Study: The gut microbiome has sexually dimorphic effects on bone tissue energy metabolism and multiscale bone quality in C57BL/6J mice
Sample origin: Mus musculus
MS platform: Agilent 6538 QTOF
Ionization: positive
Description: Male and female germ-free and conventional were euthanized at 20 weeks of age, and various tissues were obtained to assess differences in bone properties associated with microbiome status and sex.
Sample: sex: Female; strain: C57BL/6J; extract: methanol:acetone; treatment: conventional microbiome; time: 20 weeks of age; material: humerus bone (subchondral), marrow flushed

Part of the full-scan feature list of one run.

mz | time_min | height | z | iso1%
124.986 | 12.94 | 9.7e2 | - | -
181.981 | 12.96 | 1.4e3 | - | -
256.902 | 12.96 | 1.4e3 | - | -
124.163 | 12.96 | 8.4e2 | - | -
160.176 | 12.99 | 1.6e3 | - | -
381.291 | 12.99 | 1.4e3 | - | -
126.961 | 13.03 | 1.8e3 | - | -
324.886 | 13.03 | 1.2e3 | - | -
141.933 | 13.03 | 9.6e2 | - | -
108.961 | 13.06 | 3.6e3 | - | -
162.123 | 13.06 | 1.1e3 | - | -
265.881 | 13.06 | 8.5e2 | - | -
100.074 | 13.08 | 1.2e3 | - | -
100.085 | 13.08 | 1.1e3 | - | -
120.964 | 13.10 | 2.9e3 | - | -
161.981 | 13.10 | 1.6e3 | - | -
109.073 | 13.15 | 1.2e3 | - | -
289.119 | 13.15 | 9.7e2 | - | -
147.028 | 13.17 | 1.3e3 | - | -
158.972 | 13.17 | 1.1e3 | - | -
123.154 | 13.17 | 9.7e2 | - | -
102.940 | 13.17 | 9.2e2 | - | -
245.095 | 13.19 | 1.5e3 | - | -
126.997 | 13.19 | 1.4e3 | - | -
126.965 | 13.21 | 1.8e3 | - | -
226.158 | 13.21 | 1.2e3 | - | -
100.953 | 13.24 | 7.2e3 | - | -
166.133 | 13.24 | 2.0e3 | - | -
114.088 | 13.24 | 1.5e3 | - | -
295.188 | 13.24 | 1.5e3 | - | -
215.124 | 13.24 | 1.5e3 | - | -
220.875 | 13.24 | 1.0e3 | - | -
297.164 | 13.26 | 1.6e3 | - | -
100.956 | 13.28 | 5.9e3 | - | -
100.932 | 13.28 | 1.7e3 | - | -
105.940 | 13.28 | 1.4e3 | - | -
172.089 | 13.31 | 1.0e3 | - | -
144.990 | 13.33 | 1.1e3 | - | -
109.099 | 13.33 | 9.4e2 | - | -
174.143 | 13.35 | 2.8e3 | - | -
288.918 | 13.35 | 1.4e3 | - | -
193.991 | 13.35 | 1.3e3 | - | -
220.880 | 13.35 | 1.0e3 | - | -
141.957 | 13.37 | 2.2e3 | - | -
160.176 | 13.37 | 1.0e3 | - | -
123.962 | 13.40 | 3.0e3 | - | -
142.945 | 13.40 | 1.8e3 | - | -
141.953 | 13.42 | 2.7e3 | - | -
324.886 | 13.42 | 1.1e3 | - | -
139.117 | 13.42 | 9.9e2 | - | -
204.884 | 13.44 | 1.4e3 | - | -
116.928 | 13.46 | 1.4e3 | - | -
146.077 | 13.46 | 1.2e3 | - | -
381.291 | 13.46 | 1.2e3 | - | -
289.119 | 13.46 | 1.1e3 | - | -
137.102 | 13.49 | 3.6e3 | - | -
262.918 | 13.49 | 1.5e3 | - | -
107.006 | 13.51 | 1.6e3 | - | -
162.123 | 13.51 | 1.5e3 | - | -
148.906 | 13.51 | 1.4e3 | - | -
126.965 | 13.53 | 1.9e3 | - | -
215.119 | 13.53 | 1.7e3 | - | -
175.118 | 13.53 | 1.1e3 | - | -
201.883 | 13.53 | 9.5e2 | - | -
114.955 | 13.55 | 2.0e3 | - | -
108.957 | 13.58 | 2.8e3 | - | -
152.901 | 13.58 | 1.5e3 | - | -
217.103 | 13.60 | 4.3e3 | - | -
100.928 | 13.60 | 1.8e3 | - | -
173.076 | 13.60 | 1.2e3 | - | -
267.119 | 13.62 | 1.2e3 | - | -
226.152 | 13.62 | 9.3e2 | - | -
120.968 | 13.65 | 3.4e3 | - | -
220.932 | 13.65 | 2.0e3 | - | -
108.077 | 13.69 | 2.9e3 | - | -
134.891 | 13.69 | 2.2e3 | - | -
301.134 | 13.69 | 1.9e3 | - | -
130.155 | 13.69 | 1.6e3 | - | -
160.176 | 13.69 | 1.5e3 | - | -
220.880 | 13.69 | 1.1e3 | - | -
166.128 | 13.71 | 1.5e3 | - | -
109.099 | 13.71 | 1.5e3 | - | -
132.063 | 13.71 | 1.4e3 | - | -
141.953 | 13.74 | 3.0e3 | - | -
126.997 | 13.74 | 1.4e3 | - | -
204.884 | 13.78 | 1.3e3 | - | -
650.967 | 13.78 | 1.2e3 | - | -
215.083 | 13.83 | 1.4e3 | - | -
172.093 | 13.83 | 1.1e3 | - | -
123.154 | 13.83 | 8.1e2 | - | -
120.964 | 13.85 | 2.4e3 | - | -
198.909 | 13.85 | 1.1e3 | - | -
201.883 | 13.85 | 1.1e3 | - | -
158.070 | 13.85 | 9.6e2 | - | -
141.957 | 13.87 | 2.6e3 | - | -
212.140 | 13.87 | 1.5e3 | - | -
1221.976 | 13.90 | 1.6e3 | - | -
193.923 | 13.90 | 1.1e3 | - | -
164.925 | 13.94 | 3.0e3 | - | -
126.062 | 13.94 | 8.6e2 | - | -
